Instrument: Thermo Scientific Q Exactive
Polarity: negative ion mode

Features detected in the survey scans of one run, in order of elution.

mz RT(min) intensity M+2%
218.006 8.81 1.6e5 -
221.060 8.81 3.8e4 -
142.925 8.81 3.3e4 -
228.932 8.82 3.2e4 -
141.071 8.83 2.9e5 -
100.926 8.83 6.4e4 -
299.006 8.84 9.3e4 -
219.007 8.84 3.4e4 -
140.963 8.85 2.9e5 -
117.929 8.85 1.7e5 -
337.001 8.85 4.4e4 -
187.905 8.85 3.5e4 -
323.029 8.86 6.7e4 -
161.936 8.86 4.1e4 -
141.070 8.87 2.9e5 -
174.992 8.87 2.8e5 -
159.939 8.87 1.9e5 -
114.934 8.87 8.3e4 -
613.140 8.87 8.3e4 -
118.927 8.87 4.9e4 -
381.009 8.87 3.0e4 -
105.038 8.88 3.8e4 -
97.931 8.88 2.8e4 -
156.945 8.89 4.0e4 -
148.906 8.90 9.3e4 -
135.895 8.90 3.0e4 -
134.895 8.91 2.4e5 -
111.009 8.91 1.0e5 -
176.019 8.91 5.5e4 -
236.953 8.91 5.0e4 -
144.916 8.91 4.9e4 -
83.001 8.93 4.5e4 -
571.068 8.94 3.3e5 -
565.047 8.94 1.2e5 -
136.892 8.94 7.9e4 -
568.058 8.94 6.0e4 -
593.050 8.94 5.0e4 -
132.982 8.94 4.8e4 -
165.019 9.00 2.2e5 -
205.072 9.04 1.3e5 -
280.957 9.04 4.8e4 -
161.045 9.07 2.3e5 -
173.045 9.07 1.3e5 -
189.040 9.08 7.8e4 -
297.107 9.08 5.9e4 -
319.089 9.08 3.3e4 -
215.056 9.08 3.0e4 -
98.972 9.09 2.3e5 -
96.976 9.09 2.1e5 -
257.114 9.09 3.1e4 -
131.035 9.10 2.3e5 -
156.997 9.10 5.6e4 -
191.056 9.11 8.2e4 -
304.061 9.11 5.5e4 -
123.027 9.11 4.3e4 -
177.040 9.13 7.0e4 -
76.970 9.14 6.7e4 -
175.025 9.15 1.1e5 -
95.980 9.16 5.5e4 -
140.963 9.18 1.9e5 -
205.035 9.18 9.1e4 -
148.033 9.20 4.4e4 -
166.975 9.22 3.1e5 -
169.985 9.22 2.5e5 -
265.043 9.22 6.5e4 -
195.906 9.22 5.6e4 -
235.046 9.22 3.1e4 -
179.038 9.23 1.8e5 -
448.004 9.23 6.5e4 -
168.043 9.23 3.1e4 -
247.057 9.24 4.1e4 -
83.001 9.26 4.0e4 -
198.954 9.28 7.1e4 -
83.050 9.28 3.9e4 -
164.021 9.28 3.5e4 -
340.924 9.28 3.4e4 -
140.963 9.29 2.0e5 -
505.979 9.29 1.5e5 -
252.988 9.29 5.1e4 -
527.960 9.29 2.9e4 -
237.871 9.31 3.5e4 -
140.963 9.32 1.6e5 -
156.999 9.32 8.3e4 -
240.871 9.32 4.9e4 -
238.870 9.32 3.8e4 -
234.872 9.32 3.1e4 -
159.894 9.33 4.7e4 -
160.893 9.33 3.9e4 -
162.893 9.34 5.4e4 -
282.958 9.34 4.9e4 -
156.895 9.34 3.7e4 -
171.911 9.34 3.3e4 -
338.066 9.35 7.3e4 -
260.976 9.35 6.1e4 -
158.893 9.35 3.0e4 -
161.009 9.36 4.7e4 -
186.992 9.36 3.0e4 -
293.997 9.37 1.9e5 -
173.009 9.37 1.8e5 -
337.040 9.37 1.0e5 -
336.887 9.37 8.9e4 -
496.108 9.37 3.8e4 -
295.993 9.37 3.4e4 -
196.976 9.38 2.8e5 -
434.864 9.38 5.1e4 -
186.992 9.38 3.6e4 -
410.563 9.39 1.2e5 -
217.016 9.39 8.9e4 -
234.914 9.39 2.9e4 -
523.998 9.40 3.5e4 -
174.937 9.40 3.0e4 -
198.017 9.40 2.9e4 -
174.988 9.41 8.4e4 -
210.992 9.41 5.6e4 -
282.953 9.41 5.6e4 -
232.902 9.41 3.4e4 -
339.200 9.41 3.3e4 -
152.986 9.42 6.1e4 -
264.942 9.42 5.3e4 -
267.952 9.42 4.1e4 -
163.025 9.42 3.9e4 -
378.886 9.42 3.6e4 -
630.817 9.42 3.4e4 -
176.926 9.43 1.2e5 -
282.962 9.43 7.6e4 -
156.998 9.43 6.8e4 -
285.963 9.43 5.2e4 -
194.927 9.44 8.6e4 -
78.966 9.44 3.0e4 -
78.951 9.44 2.9e4 -
186.965 9.45 6.3e4 -
176.860 9.45 5.9e4 -
219.012 9.45 5.4e4 -
532.840 9.45 4.8e4 -
362.051 9.45 3.8e4 -
97.959 9.45 3.7e4 -
296.982 9.46 2.9e5 -
98.956 9.46 2.0e5 -
334.879 9.46 1.7e5 -
236.903 9.46 1.2e5 -
295.986 9.46 6.7e4 -
116.983 9.46 5.1e4 -
198.983 9.46 4.8e4 -
586.853 9.46 4.7e4 -
122.966 9.46 3.8e4 -
706.812 9.46 3.1e4 -
425.080 9.47 9.2e4 -
398.886 9.47 8.0e4 -
512.822 9.47 7.7e4 -
285.972 9.47 7.7e4 -
608.835 9.47 6.2e4 -
202.932 9.47 6.2e4 -
280.909 9.47 5.0e4 -
409.145 9.47 4.3e4 -
220.943 9.47 3.5e4 -
500.971 9.47 3.1e4 -
412.882 9.48 3.1e5 -
414.846 9.48 5.2e4 -
432.856 9.48 3.5e4 -
300.909 9.48 3.3e4 -
198.918 9.49 2.8e5 -
140.977 9.49 1.5e5 -
510.858 9.49 1.1e5 -
139.980 9.49 4.4e4 -
610.799 9.50 4.9e4 -
132.946 9.50 2.9e4 -
184.001 9.51 1.5e5 -
488.877 9.51 1.3e5 -
195.034 9.51 9.3e4 -
177.012 9.51 5.0e4 -
179.976 9.51 3.2e4 -
326.188 9.51 3.2e4 -
423.161 9.51 2.9e4 -
387.551 9.52 1.1e5 -
294.927 9.52 6.2e4 -
175.946 9.52 5.7e4 -
177.011 9.52 5.3e4 -
496.863 9.52 4.5e4 -
73.029 9.53 3.2e5 -
117.929 9.53 2.1e5 -
196.950 9.53 1.7e5 -
289.115 9.53 5.5e4 -
269.910 9.53 4.5e4 -
138.980 9.53 4.3e4 -
266.900 9.54 5.8e4 -
458.853 9.54 5.4e4 -
644.907 9.54 4.3e4 -
195.950 9.54 3.6e4 -
98.964 9.54 3.2e4 -
194.859 9.55 1.1e5 -
156.998 9.55 1.0e5 -
294.871 9.55 7.6e4 -
287.921 9.55 7.4e4 -
198.893 9.56 2.8e5 -
143.108 9.56 1.5e5 -
176.890 9.56 6.6e4 -
180.883 9.56 3.5e4 -
134.047 9.57 3.0e5 -
97.974 9.57 1.1e5 -
290.945 9.57 3.6e4 -
